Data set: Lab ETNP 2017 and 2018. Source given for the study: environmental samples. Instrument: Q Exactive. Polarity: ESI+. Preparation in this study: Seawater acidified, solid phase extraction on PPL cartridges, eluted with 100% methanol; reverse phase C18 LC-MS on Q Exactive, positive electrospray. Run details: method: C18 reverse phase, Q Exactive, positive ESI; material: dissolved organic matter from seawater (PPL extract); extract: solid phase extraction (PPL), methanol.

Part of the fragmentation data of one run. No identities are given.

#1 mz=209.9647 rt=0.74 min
mass_to_charge 78.9971 | h 4; mass_to_charge 84.9597 | h 6; mass_to_charge 97.0076 | h 33; mass_to_charge 120.0235 | h 20; mass_to_charge 130.0079 | h 57; mass_to_charge 148.0184 | h 100; mass_to_charge 183.0115 | h 7; mass_to_charge 186.9773 | h 11; mass_to_charge 187.0216 | h 7; mass_to_charge 204.9691 | h 7

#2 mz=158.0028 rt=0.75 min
mass_to_charge 78.9970 | h 13; mass_to_charge 97.0074 | h 43; mass_to_charge 106.9917 | h 58; mass_to_charge 125.0023 | h 100

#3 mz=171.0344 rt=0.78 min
mass_to_charge 78.9971 | h 11; mass_to_charge 97.0075 | h 74; mass_to_charge 102.0128 | h 3; mass_to_charge 120.0234 | h 42; mass_to_charge 130.0077 | h 50; mass_to_charge 148.0182 | h 100; mass_to_charge 157.0108 | h 3

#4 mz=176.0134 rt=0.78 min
mass_to_charge 78.9970 | h 5; mass_to_charge 97.0074 | h 26; mass_to_charge 106.9917 | h 40; mass_to_charge 125.0022 | h 100; mass_to_charge 148.0182 | h 4; mass_to_charge 158.0025 | h 23; mass_to_charge 176.0130 | h 15

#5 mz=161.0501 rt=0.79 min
mass_to_charge 97.0075 | h 8; mass_to_charge 120.0235 | h 18; mass_to_charge 137.9897 | h 29; mass_to_charge 138.0340 | h 100; mass_to_charge 161.0499 | h 21

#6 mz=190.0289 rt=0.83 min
mass_to_charge 97.0075 | h 22; mass_to_charge 106.9918 | h 38; mass_to_charge 111.0231 | h 19; mass_to_charge 121.0075 | h 13; mass_to_charge 125.0024 | h 100; mass_to_charge 139.0180 | h 29; mass_to_charge 158.0027 | h 35; mass_to_charge 167.0130 | h 6; mass_to_charge 167.0400 | h 6; mass_to_charge 176.0132 | h 25

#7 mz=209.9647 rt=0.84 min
mass_to_charge 84.9597 | h 13; mass_to_charge 97.0076 | h 31; mass_to_charge 120.0235 | h 22; mass_to_charge 130.0079 | h 55; mass_to_charge 148.0184 | h 100; mass_to_charge 159.0067 | h 6; mass_to_charge 186.9772 | h 7; mass_to_charge 187.0015 | h 9; mass_to_charge 187.0215 | h 15; mass_to_charge 204.9690 | h 10

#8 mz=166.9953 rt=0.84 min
mass_to_charge 84.9598 | h 100; mass_to_charge 97.0076 | h 28; mass_to_charge 102.9702 | h 29; mass_to_charge 106.9919 | h 19; mass_to_charge 111.0232 | h 71; mass_to_charge 120.9808 | h 19; mass_to_charge 121.0075 | h 31; mass_to_charge 125.0024 | h 54; mass_to_charge 139.0181 | h 71; mass_to_charge 157.0110 | h 18

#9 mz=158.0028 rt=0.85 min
mass_to_charge 78.9971 | h 13; mass_to_charge 97.0075 | h 41; mass_to_charge 106.9918 | h 59; mass_to_charge 125.0023 | h 100

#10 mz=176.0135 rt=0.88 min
mass_to_charge 78.9969 | h 5; mass_to_charge 97.0073 | h 26; mass_to_charge 106.9916 | h 42; mass_to_charge 125.0021 | h 100; mass_to_charge 148.0180 | h 3; mass_to_charge 158.0024 | h 24; mass_to_charge 176.0129 | h 13

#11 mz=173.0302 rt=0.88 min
mass_to_charge 97.0075 | h 3; mass_to_charge 99.0031 | h 12; mass_to_charge 122.0190 | h 60; mass_to_charge 132.0034 | h 17; mass_to_charge 150.0139 | h 100

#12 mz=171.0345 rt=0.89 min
mass_to_charge 78.9971 | h 11; mass_to_charge 97.0075 | h 71; mass_to_charge 120.0234 | h 40; mass_to_charge 130.0077 | h 49; mass_to_charge 148.0182 | h 100

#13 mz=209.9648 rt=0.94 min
mass_to_charge 78.9972 | h 4; mass_to_charge 97.0076 | h 31; mass_to_charge 120.0236 | h 19; mass_to_charge 130.0079 | h 55; mass_to_charge 148.0184 | h 100; mass_to_charge 168.9667 | h 7; mass_to_charge 176.9743 | h 7; mass_to_charge 186.9646 | h 17; mass_to_charge 186.9775 | h 26; mass_to_charge 204.9693 | h 18

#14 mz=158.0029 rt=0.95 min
mass_to_charge 78.9970 | h 12; mass_to_charge 97.0074 | h 41; mass_to_charge 106.9917 | h 56; mass_to_charge 125.0022 | h 100

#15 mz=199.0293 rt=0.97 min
mass_to_charge 78.9970 | h 5; mass_to_charge 97.0074 | h 20; mass_to_charge 106.9917 | h 44; mass_to_charge 125.0023 | h 100; mass_to_charge 158.0026 | h 45; mass_to_charge 176.0131 | h 30

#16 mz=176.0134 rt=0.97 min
mass_to_charge 78.9969 | h 5; mass_to_charge 97.0073 | h 27; mass_to_charge 106.9916 | h 42; mass_to_charge 125.0021 | h 100; mass_to_charge 148.0180 | h 4; mass_to_charge 158.0024 | h 24; mass_to_charge 176.0129 | h 15

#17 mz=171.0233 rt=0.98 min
mass_to_charge 78.9971 | h 11; mass_to_charge 97.0074 | h 70; mass_to_charge 120.0234 | h 40; mass_to_charge 130.0077 | h 50; mass_to_charge 148.0182 | h 100

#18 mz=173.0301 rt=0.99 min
mass_to_charge 97.0075 | h 3; mass_to_charge 99.0031 | h 11; mass_to_charge 122.0190 | h 59; mass_to_charge 132.0034 | h 16; mass_to_charge 150.0139 | h 100

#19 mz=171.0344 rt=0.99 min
mass_to_charge 78.9971 | h 10; mass_to_charge 97.0075 | h 73; mass_to_charge 120.0234 | h 40; mass_to_charge 130.0077 | h 50; mass_to_charge 148.0182 | h 100

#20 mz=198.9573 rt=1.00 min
mass_to_charge 78.9971 | h 5; mass_to_charge 97.0075 | h 20; mass_to_charge 106.9918 | h 44; mass_to_charge 125.0023 | h 100; mass_to_charge 158.0026 | h 46; mass_to_charge 176.0131 | h 29

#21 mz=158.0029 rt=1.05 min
mass_to_charge 78.9971 | h 12; mass_to_charge 97.0075 | h 40; mass_to_charge 106.9918 | h 53; mass_to_charge 125.0024 | h 100

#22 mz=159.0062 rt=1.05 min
mass_to_charge 78.9972 | h 10; mass_to_charge 97.0076 | h 55; mass_to_charge 106.9920 | h 43; mass_to_charge 107.9953 | h 13; mass_to_charge 125.0025 | h 100; mass_to_charge 126.0059 | h 33; mass_to_charge 128.9507 | h 4; mass_to_charge 136.0349 | h 3; mass_to_charge 146.9612 | h 3

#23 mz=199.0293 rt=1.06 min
mass_to_charge 78.9971 | h 4; mass_to_charge 97.0075 | h 19; mass_to_charge 106.9918 | h 42; mass_to_charge 125.0024 | h 100; mass_to_charge 158.0027 | h 47; mass_to_charge 176.0132 | h 31

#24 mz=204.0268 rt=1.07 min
mass_to_charge 106.9920 | h 3; mass_to_charge 125.0025 | h 10; mass_to_charge 153.0158 | h 4; mass_to_charge 158.0029 | h 4; mass_to_charge 171.0264 | h 14; mass_to_charge 173.0057 | h 4; mass_to_charge 181.0107 | h 100; mass_to_charge 182.9900 | h 17; mass_to_charge 204.0271 | h 4

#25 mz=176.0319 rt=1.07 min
mass_to_charge 78.9970 | h 5; mass_to_charge 97.0075 | h 27; mass_to_charge 106.9918 | h 39; mass_to_charge 125.0023 | h 100; mass_to_charge 148.0182 | h 4; mass_to_charge 158.0026 | h 22

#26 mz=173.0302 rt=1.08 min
mass_to_charge 97.0076 | h 3; mass_to_charge 99.0032 | h 11; mass_to_charge 122.0191 | h 60; mass_to_charge 132.0034 | h 16; mass_to_charge 150.0140 | h 100

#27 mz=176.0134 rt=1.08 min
mass_to_charge 78.9970 | h 5; mass_to_charge 97.0074 | h 26; mass_to_charge 106.9917 | h 39; mass_to_charge 125.0023 | h 100; mass_to_charge 148.0182 | h 4; mass_to_charge 158.0026 | h 24; mass_to_charge 176.0131 | h 16

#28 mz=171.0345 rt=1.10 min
mass_to_charge 78.9971 | h 10; mass_to_charge 97.0075 | h 69; mass_to_charge 120.0235 | h 40; mass_to_charge 130.0078 | h 49; mass_to_charge 148.0183 | h 100

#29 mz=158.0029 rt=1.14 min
mass_to_charge 78.9971 | h 10; mass_to_charge 97.0075 | h 39; mass_to_charge 106.9919 | h 50; mass_to_charge 125.0024 | h 100

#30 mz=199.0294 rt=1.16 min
mass_to_charge 78.9971 | h 4; mass_to_charge 97.0075 | h 19; mass_to_charge 106.9918 | h 41; mass_to_charge 125.0024 | h 100; mass_to_charge 158.0027 | h 47; mass_to_charge 176.0132 | h 31

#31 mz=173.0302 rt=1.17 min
mass_to_charge 97.0076 | h 3; mass_to_charge 99.0032 | h 11; mass_to_charge 122.0191 | h 60; mass_to_charge 132.0034 | h 16; mass_to_charge 150.0140 | h 100

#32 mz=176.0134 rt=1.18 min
mass_to_charge 78.9970 | h 5; mass_to_charge 97.0075 | h 26; mass_to_charge 106.9918 | h 38; mass_to_charge 125.0023 | h 100; mass_to_charge 148.0182 | h 4; mass_to_charge 158.0026 | h 24; mass_to_charge 176.0131 | h 17

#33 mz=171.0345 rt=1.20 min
mass_to_charge 78.9971 | h 10; mass_to_charge 97.0075 | h 69; mass_to_charge 120.0234 | h 40; mass_to_charge 130.0077 | h 47; mass_to_charge 148.0182 | h 100

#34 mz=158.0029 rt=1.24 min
mass_to_charge 78.9971 | h 10; mass_to_charge 97.0075 | h 40; mass_to_charge 106.9918 | h 50; mass_to_charge 125.0023 | h 100

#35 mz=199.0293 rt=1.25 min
mass_to_charge 78.9971 | h 4; mass_to_charge 97.0075 | h 19; mass_to_charge 106.9918 | h 41; mass_to_charge 125.0024 | h 100; mass_to_charge 158.0027 | h 47; mass_to_charge 176.0132 | h 32

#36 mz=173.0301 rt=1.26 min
mass_to_charge 99.0032 | h 11; mass_to_charge 122.0191 | h 57; mass_to_charge 132.0034 | h 16; mass_to_charge 150.0140 | h 100

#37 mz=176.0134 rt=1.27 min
mass_to_charge 78.9970 | h 5; mass_to_charge 97.0074 | h 25; mass_to_charge 106.9917 | h 37; mass_to_charge 125.0022 | h 100; mass_to_charge 148.0181 | h 4; mass_to_charge 158.0025 | h 24; mass_to_charge 176.0130 | h 17

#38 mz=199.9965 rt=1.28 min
mass_to_charge 97.0076 | h 20; mass_to_charge 106.9919 | h 37; mass_to_charge 125.0025 | h 100; mass_to_charge 128.9507 | h 33; mass_to_charge 146.9612 | h 30; mass_to_charge 158.0029 | h 19; mass_to_charge 159.0065 | h 30; mass_to_charge 176.9805 | h 40; mass_to_charge 177.0170 | h 21; mass_to_charge 199.9966 | h 44

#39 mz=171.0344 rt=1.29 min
mass_to_charge 78.9971 | h 9; mass_to_charge 97.0075 | h 70; mass_to_charge 120.0234 | h 40; mass_to_charge 130.0078 | h 46; mass_to_charge 148.0183 | h 100

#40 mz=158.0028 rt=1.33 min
mass_to_charge 78.9971 | h 10; mass_to_charge 97.0075 | h 40; mass_to_charge 106.9918 | h 48; mass_to_charge 125.0023 | h 100

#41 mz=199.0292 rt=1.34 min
mass_to_charge 78.9971 | h 4; mass_to_charge 97.0075 | h 19; mass_to_charge 106.9918 | h 39; mass_to_charge 125.0024 | h 100; mass_to_charge 158.0027 | h 47; mass_to_charge 176.0132 | h 32

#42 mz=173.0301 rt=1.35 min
mass_to_charge 99.0032 | h 11; mass_to_charge 122.0191 | h 58; mass_to_charge 132.0034 | h 15; mass_to_charge 150.0140 | h 100

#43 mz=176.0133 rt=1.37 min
mass_to_charge 78.9971 | h 4; mass_to_charge 97.0075 | h 25; mass_to_charge 106.9918 | h 36; mass_to_charge 125.0023 | h 100; mass_to_charge 148.0183 | h 4; mass_to_charge 158.0027 | h 23; mass_to_charge 176.0132 | h 17

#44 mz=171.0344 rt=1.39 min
mass_to_charge 78.9971 | h 9; mass_to_charge 97.0075 | h 71; mass_to_charge 120.0234 | h 39; mass_to_charge 130.0077 | h 45; mass_to_charge 148.0182 | h 100

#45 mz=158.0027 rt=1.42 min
mass_to_charge 78.9971 | h 10; mass_to_charge 97.0075 | h 40; mass_to_charge 106.9918 | h 47; mass_to_charge 125.0023 | h 100

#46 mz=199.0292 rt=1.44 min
mass_to_charge 78.9971 | h 4; mass_to_charge 97.0075 | h 19; mass_to_charge 106.9919 | h 39; mass_to_charge 125.0024 | h 100; mass_to_charge 158.0027 | h 46; mass_to_charge 176.0133 | h 33

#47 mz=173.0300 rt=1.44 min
mass_to_charge 97.0076 | h 3; mass_to_charge 99.0032 | h 11; mass_to_charge 122.0191 | h 58; mass_to_charge 132.0034 | h 15; mass_to_charge 150.0140 | h 100

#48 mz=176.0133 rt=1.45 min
mass_to_charge 78.9970 | h 5; mass_to_charge 97.0075 | h 25; mass_to_charge 106.9918 | h 36; mass_to_charge 125.0023 | h 100; mass_to_charge 148.0182 | h 3; mass_to_charge 158.0026 | h 24; mass_to_charge 176.0131 | h 17

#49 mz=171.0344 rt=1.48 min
mass_to_charge 78.9971 | h 8; mass_to_charge 97.0075 | h 69; mass_to_charge 120.0235 | h 38; mass_to_charge 130.0078 | h 46; mass_to_charge 148.0183 | h 100

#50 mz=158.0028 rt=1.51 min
mass_to_charge 78.9971 | h 9; mass_to_charge 97.0075 | h 38; mass_to_charge 106.9918 | h 48; mass_to_charge 125.0023 | h 100

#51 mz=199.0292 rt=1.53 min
mass_to_charge 78.9971 | h 4; mass_to_charge 97.0075 | h 19; mass_to_charge 106.9918 | h 40; mass_to_charge 125.0024 | h 100; mass_to_charge 158.0027 | h 45; mass_to_charge 176.0132 | h 31

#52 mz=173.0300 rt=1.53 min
mass_to_charge 99.0032 | h 11; mass_to_charge 122.0191 | h 58; mass_to_charge 132.0034 | h 15; mass_to_charge 150.0140 | h 100

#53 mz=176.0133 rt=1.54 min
mass_to_charge 78.9970 | h 5; mass_to_charge 97.0074 | h 24; mass_to_charge 106.9917 | h 35; mass_to_charge 125.0023 | h 100; mass_to_charge 148.0182 | h 4; mass_to_charge 158.0026 | h 24; mass_to_charge 176.0131 | h 18

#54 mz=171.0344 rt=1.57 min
mass_to_charge 78.9971 | h 8; mass_to_charge 97.0075 | h 69; mass_to_charge 120.0235 | h 39; mass_to_charge 130.0078 | h 46; mass_to_charge 148.0183 | h 100

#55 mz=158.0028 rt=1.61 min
mass_to_charge 78.9971 | h 9; mass_to_charge 97.0075 | h 39; mass_to_charge 106.9918 | h 46; mass_to_charge 125.0023 | h 100

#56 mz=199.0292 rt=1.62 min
mass_to_charge 78.9971 | h 3; mass_to_charge 97.0075 | h 18; mass_to_charge 106.9918 | h 38; mass_to_charge 125.0024 | h 100; mass_to_charge 158.0027 | h 47; mass_to_charge 176.0132 | h 33

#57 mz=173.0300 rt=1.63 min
mass_to_charge 99.0032 | h 11; mass_to_charge 122.0191 | h 59; mass_to_charge 132.0034 | h 15; mass_to_charge 150.0141 | h 100

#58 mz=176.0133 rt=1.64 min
mass_to_charge 78.9971 | h 4; mass_to_charge 97.0075 | h 25; mass_to_charge 106.9918 | h 36; mass_to_charge 125.0024 | h 100; mass_to_charge 148.0183 | h 3; mass_to_charge 158.0027 | h 24; mass_to_charge 176.0133 | h 18

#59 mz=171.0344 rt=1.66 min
mass_to_charge 78.9971 | h 7; mass_to_charge 97.0075 | h 69; mass_to_charge 120.0235 | h 39; mass_to_charge 130.0078 | h 45; mass_to_charge 148.0184 | h 100

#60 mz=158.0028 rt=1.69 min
mass_to_charge 78.9971 | h 9; mass_to_charge 97.0075 | h 40; mass_to_charge 106.9918 | h 47; mass_to_charge 125.0023 | h 100

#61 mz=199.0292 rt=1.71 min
mass_to_charge 78.9971 | h 4; mass_to_charge 97.0076 | h 19; mass_to_charge 106.9919 | h 39; mass_to_charge 125.0024 | h 100; mass_to_charge 158.0028 | h 47; mass_to_charge 176.0133 | h 32

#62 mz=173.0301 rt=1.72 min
mass_to_charge 97.0076 | h 3; mass_to_charge 99.0032 | h 11; mass_to_charge 122.0192 | h 58; mass_to_charge 132.0035 | h 15; mass_to_charge 150.0141 | h 100

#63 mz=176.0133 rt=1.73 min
mass_to_charge 78.9971 | h 5; mass_to_charge 97.0075 | h 24; mass_to_charge 106.9918 | h 34; mass_to_charge 125.0023 | h 100; mass_to_charge 148.0183 | h 3; mass_to_charge 158.0027 | h 23; mass_to_charge 176.0132 | h 18

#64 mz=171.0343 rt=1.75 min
mass_to_charge 78.9971 | h 8; mass_to_charge 97.0075 | h 69; mass_to_charge 120.0235 | h 37; mass_to_charge 130.0078 | h 43; mass_to_charge 148.0183 | h 100

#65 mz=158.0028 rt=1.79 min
mass_to_charge 78.9971 | h 9; mass_to_charge 97.0076 | h 39; mass_to_charge 106.9919 | h 45; mass_to_charge 125.0024 | h 100

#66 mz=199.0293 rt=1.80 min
mass_to_charge 78.9971 | h 4; mass_to_charge 97.0076 | h 19; mass_to_charge 106.9919 | h 39; mass_to_charge 125.0024 | h 100; mass_to_charge 158.0028 | h 46; mass_to_charge 176.0133 | h 33

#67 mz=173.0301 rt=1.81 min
mass_to_charge 97.0075 | h 3; mass_to_charge 99.0032 | h 11; mass_to_charge 122.0191 | h 58; mass_to_charge 132.0035 | h 15; mass_to_charge 150.0140 | h 100

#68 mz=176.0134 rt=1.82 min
mass_to_charge 78.9971 | h 4; mass_to_charge 97.0075 | h 23; mass_to_charge 106.9918 | h 33; mass_to_charge 125.0023 | h 100; mass_to_charge 148.0183 | h 4; mass_to_charge 158.0027 | h 23; mass_to_charge 176.0132 | h 17

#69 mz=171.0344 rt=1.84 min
mass_to_charge 78.9971 | h 8; mass_to_charge 97.0075 | h 70; mass_to_charge 120.0235 | h 38; mass_to_charge 130.0079 | h 47; mass_to_charge 148.0184 | h 100

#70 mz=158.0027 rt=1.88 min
mass_to_charge 78.9971 | h 9; mass_to_charge 97.0075 | h 40; mass_to_charge 106.9918 | h 44; mass_to_charge 125.0023 | h 100

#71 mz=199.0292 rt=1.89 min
mass_to_charge 78.9971 | h 4; mass_to_charge 97.0075 | h 19; mass_to_charge 106.9919 | h 38; mass_to_charge 125.0024 | h 100; mass_to_charge 158.0027 | h 45; mass_to_charge 176.0133 | h 33

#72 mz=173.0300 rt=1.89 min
mass_to_charge 99.0032 | h 10; mass_to_charge 122.0191 | h 58; mass_to_charge 132.0034 | h 15; mass_to_charge 150.0140 | h 100

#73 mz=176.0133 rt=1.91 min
mass_to_charge 78.9971 | h 4; mass_to_charge 97.0075 | h 25; mass_to_charge 106.9918 | h 34; mass_to_charge 125.0023 | h 100; mass_to_charge 148.0182 | h 3; mass_to_charge 158.0027 | h 23; mass_to_charge 176.0132 | h 18

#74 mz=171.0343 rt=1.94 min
mass_to_charge 78.9972 | h 8; mass_to_charge 97.0076 | h 69; mass_to_charge 120.0235 | h 39; mass_to_charge 130.0079 | h 45; mass_to_charge 148.0184 | h 100

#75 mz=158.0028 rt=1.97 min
mass_to_charge 78.9971 | h 8; mass_to_charge 97.0075 | h 39; mass_to_charge 106.9918 | h 43; mass_to_charge 125.0023 | h 100

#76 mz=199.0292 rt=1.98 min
mass_to_charge 78.9971 | h 3; mass_to_charge 97.0076 | h 19; mass_to_charge 106.9919 | h 38; mass_to_charge 125.0024 | h 100; mass_to_charge 158.0028 | h 44; mass_to_charge 176.0133 | h 33

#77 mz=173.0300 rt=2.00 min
mass_to_charge 97.0076 | h 3; mass_to_charge 99.0032 | h 11; mass_to_charge 122.0191 | h 59; mass_to_charge 132.0035 | h 15; mass_to_charge 150.0141 | h 100

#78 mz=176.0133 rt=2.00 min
mass_to_charge 78.9971 | h 4; mass_to_charge 97.0075 | h 24; mass_to_charge 106.9919 | h 33; mass_to_charge 125.0024 | h 100; mass_to_charge 148.0184 | h 3; mass_to_charge 158.0028 | h 22; mass_to_charge 176.0133 | h 18

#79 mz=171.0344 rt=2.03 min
mass_to_charge 78.9972 | h 7; mass_to_charge 97.0076 | h 68; mass_to_charge 120.0235 | h 39; mass_to_charge 130.0078 | h 44; mass_to_charge 148.0184 | h 100

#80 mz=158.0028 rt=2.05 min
mass_to_charge 78.9971 | h 8; mass_to_charge 97.0075 | h 39; mass_to_charge 106.9918 | h 44; mass_to_charge 125.0024 | h 100

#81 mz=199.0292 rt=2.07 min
mass_to_charge 78.9971 | h 3; mass_to_charge 97.0075 | h 19; mass_to_charge 106.9919 | h 38; mass_to_charge 125.0024 | h 100; mass_to_charge 158.0028 | h 45; mass_to_charge 176.0133 | h 32

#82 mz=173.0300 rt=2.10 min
mass_to_charge 97.0076 | h 3; mass_to_charge 99.0032 | h 11; mass_to_charge 122.0192 | h 60; mass_to_charge 132.0035 | h 15; mass_to_charge 150.0141 | h 100

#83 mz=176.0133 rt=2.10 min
mass_to_charge 78.9971 | h 4; mass_to_charge 97.0075 | h 24; mass_to_charge 106.9918 | h 34; mass_to_charge 125.0024 | h 100; mass_to_charge 148.0183 | h 4; mass_to_charge 158.0027 | h 22; mass_to_charge 176.0133 | h 18

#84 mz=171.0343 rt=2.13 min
mass_to_charge 78.9971 | h 7; mass_to_charge 97.0076 | h 69; mass_to_charge 120.0235 | h 38; mass_to_charge 130.0078 | h 44; mass_to_charge 148.0184 | h 100

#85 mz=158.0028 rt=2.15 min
mass_to_charge 78.9971 | h 8; mass_to_charge 97.0075 | h 40; mass_to_charge 106.9919 | h 43; mass_to_charge 125.0024 | h 100

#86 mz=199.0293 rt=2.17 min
mass_to_charge 78.9971 | h 3; mass_to_charge 97.0075 | h 18; mass_to_charge 106.9918 | h 37; mass_to_charge 125.0024 | h 100; mass_to_charge 158.0028 | h 45; mass_to_charge 176.0133 | h 32

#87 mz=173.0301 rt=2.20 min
mass_to_charge 99.0032 | h 11; mass_to_charge 122.0192 | h 58; mass_to_charge 132.0035 | h 15; mass_to_charge 150.0141 | h 100

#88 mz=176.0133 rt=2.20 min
mass_to_charge 78.9971 | h 4; mass_to_charge 97.0075 | h 24; mass_to_charge 106.9919 | h 33; mass_to_charge 125.0024 | h 100; mass_to_charge 148.0183 | h 4; mass_to_charge 158.0028 | h 22; mass_to_charge 176.0133 | h 18

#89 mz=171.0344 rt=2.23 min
mass_to_charge 78.9972 | h 7; mass_to_charge 97.0076 | h 69; mass_to_charge 120.0235 | h 39; mass_to_charge 130.0079 | h 44; mass_to_charge 148.0184 | h 100

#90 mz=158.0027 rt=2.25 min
mass_to_charge 78.9971 | h 8; mass_to_charge 97.0075 | h 40; mass_to_charge 106.9919 | h 44; mass_to_charge 125.0024 | h 100

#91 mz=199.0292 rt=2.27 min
mass_to_charge 78.9971 | h 4; mass_to_charge 97.0075 | h 19; mass_to_charge 106.9919 | h 38; mass_to_charge 125.0024 | h 100; mass_to_charge 158.0027 | h 45; mass_to_charge 176.0133 | h 31

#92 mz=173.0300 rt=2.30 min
mass_to_charge 97.0076 | h 3; mass_to_charge 99.0032 | h 10; mass_to_charge 122.0191 | h 58; mass_to_charge 132.0034 | h 15; mass_to_charge 150.0141 | h 100

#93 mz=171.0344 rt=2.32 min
mass_to_charge 78.9971 | h 7; mass_to_charge 97.0076 | h 66; mass_to_charge 120.0235 | h 38; mass_to_charge 130.0078 | h 43; mass_to_charge 148.0184 | h 100

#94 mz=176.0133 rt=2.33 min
mass_to_charge 78.9971 | h 4; mass_to_charge 97.0075 | h 24; mass_to_charge 106.9918 | h 32; mass_to_charge 125.0024 | h 100; mass_to_charge 148.0183 | h 4; mass_to_charge 158.0027 | h 23; mass_to_charge 176.0133 | h 17

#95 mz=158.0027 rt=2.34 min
mass_to_charge 78.9971 | h 8; mass_to_charge 97.0075 | h 41; mass_to_charge 106.9919 | h 44; mass_to_charge 125.0024 | h 100

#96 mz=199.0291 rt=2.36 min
mass_to_charge 78.9971 | h 3; mass_to_charge 97.0076 | h 19; mass_to_charge 106.9919 | h 39; mass_to_charge 125.0024 | h 100; mass_to_charge 158.0028 | h 45; mass_to_charge 176.0133 | h 32

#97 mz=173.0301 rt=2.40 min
mass_to_charge 99.0032 | h 10; mass_to_charge 122.0191 | h 58; mass_to_charge 132.0035 | h 15; mass_to_charge 150.0141 | h 100

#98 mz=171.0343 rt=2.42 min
mass_to_charge 78.9971 | h 7; mass_to_charge 97.0075 | h 66; mass_to_charge 120.0235 | h 38; mass_to_charge 130.0078 | h 42; mass_to_charge 148.0184 | h 100

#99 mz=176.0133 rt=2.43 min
mass_to_charge 78.9971 | h 4; mass_to_charge 97.0075 | h 24; mass_to_charge 106.9918 | h 33; mass_to_charge 125.0024 | h 100; mass_to_charge 148.0183 | h 4; mass_to_charge 158.0028 | h 23; mass_to_charge 176.0133 | h 18

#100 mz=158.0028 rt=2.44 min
mass_to_charge 78.9971 | h 7; mass_to_charge 97.0075 | h 39; mass_to_charge 106.9918 | h 43; mass_to_charge 125.0024 | h 100
